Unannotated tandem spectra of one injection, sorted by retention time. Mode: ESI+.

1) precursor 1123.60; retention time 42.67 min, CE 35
No.;peak_mz;Abundance
1;1065.64;100
2;1066.65;60
3;1105.59;24
4;1067.63;18
5;1106.66;15
6;994.60;8
7;1107.72;5
8;1095.62;4
9;995.59;4
10;1037.62;4
11;863.37;3
12;1038.56;3
13;1096.64;2

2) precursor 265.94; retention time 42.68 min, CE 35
No.;peak_mz;Abundance
1;249.07;100

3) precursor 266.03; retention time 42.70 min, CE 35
No.;peak_mz;Abundance
1;249.02;100

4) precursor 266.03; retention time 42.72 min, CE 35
No.;peak_mz;Abundance
1;249.04;100

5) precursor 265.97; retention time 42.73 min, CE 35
No.;peak_mz;Abundance
1;249.04;100

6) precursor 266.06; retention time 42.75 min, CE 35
No.;peak_mz;Abundance
1;249.08;100

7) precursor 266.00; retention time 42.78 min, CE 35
No.;peak_mz;Abundance
1;249.02;100

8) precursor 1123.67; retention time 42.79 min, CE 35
No.;peak_mz;Abundance
1;1065.62;100
2;1066.63;63
3;1105.71;23
4;1067.62;21
5;1106.68;15
6;994.59;6
7;995.61;5
8;1037.64;4
9;1107.70;4
10;1095.61;4
11;863.42;3
12;1038.62;3
13;1096.67;2

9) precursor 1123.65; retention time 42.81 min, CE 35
No.;peak_mz;Abundance
1;1065.64;100
2;1066.63;57
3;1105.63;25
4;1067.64;17
5;1106.66;15
6;994.64;7
7;1107.72;5
8;995.63;4
9;1095.60;4
10;1037.72;3
11;1038.66;3
12;863.48;3
13;1096.63;2

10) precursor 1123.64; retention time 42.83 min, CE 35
No.;peak_mz;Abundance
1;1065.58;100
2;1066.65;60
3;1105.61;22
4;1067.65;18
5;1106.66;16
6;994.50;7
7;1037.64;4
8;1107.77;4
9;1095.64;4
10;995.63;3
11;863.53;3
12;1038.61;2

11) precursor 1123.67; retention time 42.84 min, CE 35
No.;peak_mz;Abundance
1;1065.64;100
2;1066.60;58
3;1105.65;22
4;1067.61;22
5;1106.67;12
6;994.66;8
7;1107.73;5
8;1037.84;4
9;995.61;3
10;1096.62;3
11;1095.64;3
12;863.56;2
13;898.56;2

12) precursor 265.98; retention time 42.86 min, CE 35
No.;peak_mz;Abundance
1;249.15;100

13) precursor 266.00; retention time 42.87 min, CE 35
No.;peak_mz;Abundance
1;249.03;100

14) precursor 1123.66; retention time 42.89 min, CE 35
No.;peak_mz;Abundance
1;1065.57;100
2;1066.60;64
3;1105.64;22
4;1067.71;21
5;1106.68;15
6;994.59;7
7;995.53;7
8;1107.72;5
9;1037.69;4
10;1095.72;3
11;863.47;3
12;1096.71;2
13;1038.66;2

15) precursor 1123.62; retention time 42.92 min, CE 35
No.;peak_mz;Abundance
1;1065.60;100
2;1066.68;64
3;1105.63;25
4;1067.60;19
5;1106.71;19
6;994.55;6
7;1107.71;4
8;1037.64;4
9;1095.72;3
10;995.57;3
11;1038.65;3
12;1096.68;3

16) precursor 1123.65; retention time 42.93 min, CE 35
No.;peak_mz;Abundance
1;1065.57;100
2;1066.62;60
3;1105.61;25
4;1067.62;20
5;1106.67;16
6;994.62;7
7;1107.65;5
8;995.59;5
9;1095.60;4
10;1037.65;3
11;1038.64;3
12;1096.60;2
13;898.53;2

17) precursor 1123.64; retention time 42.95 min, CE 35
No.;peak_mz;Abundance
1;1065.63;100
2;1066.63;59
3;1105.64;25
4;1067.71;16
5;1106.63;13
6;995.62;7
7;994.61;7
8;1107.65;6
9;1095.65;4
10;1037.73;3
11;1096.64;2

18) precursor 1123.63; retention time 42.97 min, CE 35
No.;peak_mz;Abundance
1;1065.62;100
2;1066.58;61
3;1105.57;24
4;1067.72;19
5;1106.63;16
6;994.57;8
7;1107.79;4
8;995.56;4
9;1095.61;4
10;1096.66;3
11;1037.59;3
12;1038.61;2

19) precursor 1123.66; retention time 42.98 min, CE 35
No.;peak_mz;Abundance
1;1065.61;100
2;1066.61;65
3;1105.67;24
4;1067.67;19
5;1106.67;15
6;994.62;10
7;995.65;5
8;1107.76;4
9;1095.59;3
10;1096.71;3
11;1038.61;3
12;1037.72;3
13;863.57;2

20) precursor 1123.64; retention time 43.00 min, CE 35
No.;peak_mz;Abundance
1;1065.69;100
2;1066.67;65
3;1105.67;24
4;1067.74;17
5;1106.66;15
6;994.60;7
7;1107.73;5
8;995.59;4
9;1095.74;3
10;1038.61;3
11;1037.65;3
12;1096.72;2
13;898.66;2
14;863.33;2

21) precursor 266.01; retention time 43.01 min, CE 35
No.;peak_mz;Abundance
1;249.03;100

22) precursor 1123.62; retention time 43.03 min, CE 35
No.;peak_mz;Abundance
1;1065.63;100
2;1066.64;57
3;1105.65;24
4;1067.71;17
5;1106.63;15
6;994.63;7
7;1107.67;5
8;995.58;4
9;1095.64;4
10;863.58;3
11;1037.61;3
12;1038.64;2
13;898.53;2

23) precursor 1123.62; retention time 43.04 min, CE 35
No.;peak_mz;Abundance
1;1065.64;100
2;1066.65;56
3;1105.65;21
4;1067.63;16
5;1106.69;15
6;994.57;8
7;1107.69;5
8;1095.65;4
9;995.54;4
10;1037.74;3
11;1038.61;3
12;863.52;2

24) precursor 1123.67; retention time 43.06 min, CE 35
No.;peak_mz;Abundance
1;1065.61;100
2;1066.60;62
3;1105.62;23
4;1067.62;19
5;1106.63;15
6;994.57;7
7;1107.66;6
8;995.60;4
9;1095.54;3
10;1037.55;3
11;1038.50;3
12;1096.60;3
13;863.41;2

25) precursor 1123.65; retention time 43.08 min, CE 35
No.;peak_mz;Abundance
1;1065.61;100
2;1066.58;65
3;1105.62;26
4;1067.67;19
5;1106.60;15
6;994.61;7
7;995.62;7
8;1107.65;6
9;1095.60;4
10;1037.56;3
11;1096.67;3
12;1038.64;3
13;863.52;3

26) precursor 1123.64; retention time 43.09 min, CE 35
No.;peak_mz;Abundance
1;1065.62;100
2;1066.63;60
3;1105.64;24
4;1067.65;24
5;1106.65;14
6;1107.63;7
7;994.61;6
8;995.63;4
9;1037.63;4
10;1095.62;3
11;1096.68;3
12;863.45;2
13;898.60;2

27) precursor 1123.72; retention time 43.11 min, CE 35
No.;peak_mz;Abundance
1;1065.59;100
2;1066.60;63
3;1105.63;27
4;1067.70;19
5;1106.67;16
6;994.54;7
7;1107.66;6
8;995.54;5
9;1095.61;3
10;1037.62;3
11;1096.64;3
12;1038.65;3
13;863.55;2

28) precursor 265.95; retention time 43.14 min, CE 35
No.;peak_mz;Abundance
1;249.02;100

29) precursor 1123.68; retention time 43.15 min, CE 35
No.;peak_mz;Abundance
1;1065.58;100
2;1066.61;62
3;1105.61;25
4;1106.56;18
5;1067.61;17
6;994.59;7
7;995.57;6
8;1107.66;5
9;1095.55;3
10;1037.55;3
11;863.65;3
12;1038.55;3
13;1096.62;2

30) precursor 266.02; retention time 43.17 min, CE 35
No.;peak_mz;Abundance
1;249.04;100

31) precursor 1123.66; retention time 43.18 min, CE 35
No.;peak_mz;Abundance
1;1065.59;100
2;1066.61;63
3;1105.61;24
4;1067.61;17
5;1106.63;15
6;994.59;9
7;1107.70;5
8;1037.57;4
9;995.63;4
10;1095.57;3
11;863.49;3
12;1096.65;2
13;1038.62;2

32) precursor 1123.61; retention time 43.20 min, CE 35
No.;peak_mz;Abundance
1;1065.57;100
2;1066.61;65
3;1105.63;25
4;1067.62;19
5;1106.65;15
6;994.60;8
7;995.60;5
8;1107.78;5
9;1095.64;3
10;1037.62;3
11;1096.77;3
12;1038.73;3
13;863.55;3

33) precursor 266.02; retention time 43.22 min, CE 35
No.;peak_mz;Abundance
1;249.05;100

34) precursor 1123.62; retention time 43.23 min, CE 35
No.;peak_mz;Abundance
1;1065.65;100
2;1066.64;56
3;1105.68;21
4;1067.62;18
5;1106.67;15
6;994.61;7
7;1107.80;6
8;995.67;5
9;1095.61;4
10;863.56;3
11;1038.73;2
12;1096.57;2
13;898.57;2

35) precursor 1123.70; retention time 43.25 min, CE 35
No.;peak_mz;Abundance
1;1065.61;100
2;1066.58;70
3;1105.69;25
4;1067.73;22
5;1106.65;15
6;994.56;7
7;995.51;6
8;1107.70;6
9;1095.59;5
10;1037.56;4
11;1096.65;3
12;1038.58;3
13;863.36;3
14;898.48;2

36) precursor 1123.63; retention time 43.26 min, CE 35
No.;peak_mz;Abundance
1;1065.64;100
2;1066.65;63
3;1105.65;23
4;1067.64;19
5;1106.68;15
6;994.54;8
7;995.60;5
8;1037.72;5
9;1107.76;5
10;1095.57;3
11;1038.65;3
12;863.40;2
13;1096.55;2
14;898.52;2
15;864.43;2

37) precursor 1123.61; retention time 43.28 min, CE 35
No.;peak_mz;Abundance
1;1065.60;100
2;1066.60;63
3;1105.61;23
4;1067.62;19
5;1106.59;17
6;994.57;7
7;1095.71;4
8;1107.64;4
9;995.58;4
10;1037.64;4
11;1038.69;3
12;863.34;3

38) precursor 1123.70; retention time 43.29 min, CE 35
No.;peak_mz;Abundance
1;1065.65;100
2;1066.63;55
3;1105.67;22
4;1067.72;18
5;1106.65;13
6;994.57;7
7;1107.72;6
8;995.64;4
9;1095.64;4
10;1096.72;3
11;863.46;3
12;1037.60;3
13;1038.71;3

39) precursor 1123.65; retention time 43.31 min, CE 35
No.;peak_mz;Abundance
1;1065.66;100
2;1066.63;58
3;1105.66;22
4;1067.65;18
5;1106.67;16
6;994.57;8
7;1107.79;4
8;995.63;4
9;1037.66;4
10;1095.63;3
11;1038.64;3
12;863.41;2
13;1096.61;2

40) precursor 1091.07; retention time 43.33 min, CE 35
No.;peak_mz;Abundance
1;945.04;100
2;615.17;68
3;764.96;35
4;439.26;33
5;421.23;30
6;457.30;30
7;597.29;27
8;752.94;11
9;588.89;10
10;579.21;9
11;929.10;9
12;632.89;9
13;763.90;7
14;553.23;7
15;571.45;6
16;746.95;6
17;782.56;6
18;915.24;4

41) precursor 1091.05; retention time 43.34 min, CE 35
No.;peak_mz;Abundance
1;945.20;100
2;615.33;63
3;764.78;38
4;597.23;32
5;439.35;30
6;457.19;24
7;944.60;23
8;421.39;23
9;782.91;17
10;929.04;14
11;753.08;13
12;632.94;12
13;588.86;12
14;579.34;10
15;571.39;9
16;729.40;8
17;614.62;7
18;423.45;6

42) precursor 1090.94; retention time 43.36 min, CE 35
No.;peak_mz;Abundance
1;945.07;100
2;615.19;54
3;439.37;32
4;597.17;26
5;764.85;23
6;421.25;22
7;457.26;15
8;588.99;11
9;632.89;10
10;579.34;9
11;753.10;8
12;571.29;7
13;553.35;6
14;423.56;5
15;621.10;5
16;928.73;5
17;778.62;5
18;747.12;4

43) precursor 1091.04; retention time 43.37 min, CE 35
No.;peak_mz;Abundance
1;945.13;100
2;615.12;50
3;439.23;31
4;764.85;25
5;597.22;24
6;421.26;20
7;457.22;20
8;571.28;11
9;588.78;11
10;782.68;8
11;633.13;8
12;928.84;7
13;579.39;7
14;753.14;7
15;423.35;5
16;553.17;4
17;403.35;4
18;783.33;4

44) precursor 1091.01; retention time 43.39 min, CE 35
No.;peak_mz;Abundance
1;945.00;100
2;615.28;50
3;439.23;36
4;421.32;28
5;764.93;24
6;597.25;24
7;457.27;21
8;752.99;11
9;579.42;10
10;588.89;8
11;782.85;8
12;571.38;8
13;632.96;7
14;764.31;7
15;929.12;6
16;553.14;6
17;729.48;6
18;614.54;5

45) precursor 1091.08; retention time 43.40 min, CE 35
No.;peak_mz;Abundance
1;945.09;100
2;615.26;45
3;439.29;31
4;764.94;24
5;597.20;23
6;421.34;21
7;457.26;20
8;588.81;11
9;633.05;9
10;753.13;8
11;571.44;7
12;782.90;7
13;579.56;6
14;928.93;6
15;403.45;5
16;606.59;4
17;553.00;4
18;746.66;3

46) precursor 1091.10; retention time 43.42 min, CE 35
No.;peak_mz;Abundance
1;945.03;100
2;615.20;45
3;764.84;26
4;421.34;24
5;439.24;24
6;597.31;18
7;457.14;16
8;753.07;9
9;633.00;9
10;571.27;9
11;588.91;8
12;553.24;7
13;783.16;5
14;579.41;5
15;606.72;4
16;929.04;4
17;621.13;4
18;782.47;3

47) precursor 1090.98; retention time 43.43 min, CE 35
No.;peak_mz;Abundance
1;945.01;100
2;615.24;48
3;439.31;36
4;421.37;26
5;764.72;23
6;597.17;22
7;457.19;20
8;588.85;12
9;571.44;12
10;753.05;11
11;633.27;9
12;553.34;7
13;579.45;7
14;796.98;5
15;782.66;5
16;621.18;5
17;783.29;4
18;403.36;4

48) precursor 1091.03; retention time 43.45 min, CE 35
No.;peak_mz;Abundance
1;945.23;100
2;615.35;45
3;439.25;33
4;421.27;25
5;764.94;23
6;597.41;20
7;457.29;18
8;944.60;14
9;614.74;13
10;753.01;10
11;579.27;9
12;782.76;8
13;570.92;7
14;764.26;7
15;729.10;7
16;928.86;7
17;589.00;6
18;747.08;6

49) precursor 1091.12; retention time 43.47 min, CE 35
No.;peak_mz;Abundance
1;945.16;100
2;615.18;48
3;439.35;32
4;421.36;24
5;597.32;22
6;764.88;22
7;457.24;19
8;753.02;10
9;588.84;9
10;571.36;7
11;782.99;6
12;579.35;5
13;403.53;4
14;423.37;4
15;632.97;4
16;553.35;4
17;928.82;4
18;729.12;4

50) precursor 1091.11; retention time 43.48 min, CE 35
No.;peak_mz;Abundance
1;945.02;100
2;615.17;48
3;439.31;34
4;421.30;24
5;764.98;24
6;597.42;20
7;457.21;19
8;752.95;8
9;783.03;8
10;633.05;8
11;579.31;6
12;929.00;5
13;553.38;5
14;589.32;5
15;747.19;5
16;588.70;4
17;729.23;4
18;571.52;4

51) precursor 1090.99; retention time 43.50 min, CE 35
No.;peak_mz;Abundance
1;945.04;100
2;615.19;50
3;439.17;28
4;597.29;25
5;764.78;25
6;421.23;24
7;457.24;15
8;753.00;10
9;579.31;10
10;632.95;8
11;588.87;7
12;553.27;5
13;571.31;5
14;423.26;5
15;746.95;4
16;729.18;4
17;782.78;4
18;928.74;3

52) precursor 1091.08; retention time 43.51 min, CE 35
No.;peak_mz;Abundance
1;945.16;100
2;615.30;45
3;439.25;32
4;597.35;25
5;421.34;24
6;764.92;16
7;457.28;16
8;588.97;11
9;944.56;8
10;579.23;8
11;633.02;7
12;571.37;6
13;553.22;6
14;783.01;5
15;928.83;5
16;753.03;5
17;729.21;4
18;620.96;3

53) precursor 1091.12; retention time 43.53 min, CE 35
No.;peak_mz;Abundance
1;945.04;100
2;615.17;49
3;439.32;29
4;421.38;26
5;765.04;20
6;597.23;20
7;457.27;14
8;579.27;9
9;753.02;9
10;588.79;8
11;633.00;7
12;571.29;7
13;782.98;6
14;928.91;5
15;423.38;5
16;764.35;4
17;747.07;4
18;729.40;4

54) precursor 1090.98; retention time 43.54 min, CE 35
No.;peak_mz;Abundance
1;945.07;100
2;615.18;48
3;439.27;25
4;421.27;23
5;764.84;23
6;597.32;22
7;457.34;16
8;752.94;11
9;633.09;9
10;579.43;8
11;782.94;8
12;571.15;7
13;588.85;6
14;423.33;6
15;456.70;5
16;729.27;5
17;621.09;4
18;747.13;4

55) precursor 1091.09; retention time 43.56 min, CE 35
No.;peak_mz;Abundance
1;944.99;100
2;615.15;45
3;439.28;26
4;421.33;25
5;764.99;25
6;597.30;21
7;457.26;17
8;588.92;10
9;753.12;9
10;632.90;8
11;571.17;7
12;579.26;7
13;553.08;6
14;747.03;5
15;783.09;5
16;621.11;4
17;928.92;4
18;403.35;4

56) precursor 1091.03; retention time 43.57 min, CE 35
No.;peak_mz;Abundance
1;945.10;100
2;615.39;45
3;439.31;34
4;764.92;22
5;421.43;22
6;597.28;19
7;457.31;18
8;579.31;7
9;632.86;7
10;782.94;6
11;570.85;6
12;588.96;6
13;928.96;6
14;729.22;6
15;747.18;6
16;571.45;5
17;614.77;5
18;403.32;5

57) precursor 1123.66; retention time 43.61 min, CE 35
No.;peak_mz;Abundance
1;1065.64;100
2;1066.65;64
3;1105.66;25
4;1067.61;21
5;1106.68;17
6;994.58;9
7;1107.76;5
8;995.58;5
9;1037.63;4
10;1095.64;3
11;1038.66;3
12;1096.65;3

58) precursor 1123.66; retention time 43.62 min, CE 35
No.;peak_mz;Abundance
1;1065.63;100
2;1066.62;57
3;1105.65;22
4;1067.72;21
5;1106.69;15
6;994.58;7
7;1107.62;4
8;995.56;4
9;1095.62;3
10;1038.76;3
11;863.35;2
12;1037.75;2

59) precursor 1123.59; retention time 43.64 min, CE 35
No.;peak_mz;Abundance
1;1065.64;100
2;1066.66;68
3;1105.66;24
4;1106.70;18
5;1067.64;15
6;994.60;7
7;1107.72;5
8;1095.73;4
9;995.61;4
10;1038.70;3
11;863.30;2
12;1037.69;2

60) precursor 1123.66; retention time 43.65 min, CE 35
No.;peak_mz;Abundance
1;1065.59;100
2;1066.62;60
3;1105.63;23
4;1067.74;19
5;1106.66;15
6;994.63;8
7;1107.73;5
8;995.63;4
9;1037.60;3
10;1038.68;3
11;1096.61;3
12;1095.57;3
13;863.46;2

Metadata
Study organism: Lotus japonicus
Acquired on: LTQ-FT (Thermo Fisher Scientific)
Sample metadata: tissue: stem; organism: Lotus japonicus; ecotype: B-129
Dataset: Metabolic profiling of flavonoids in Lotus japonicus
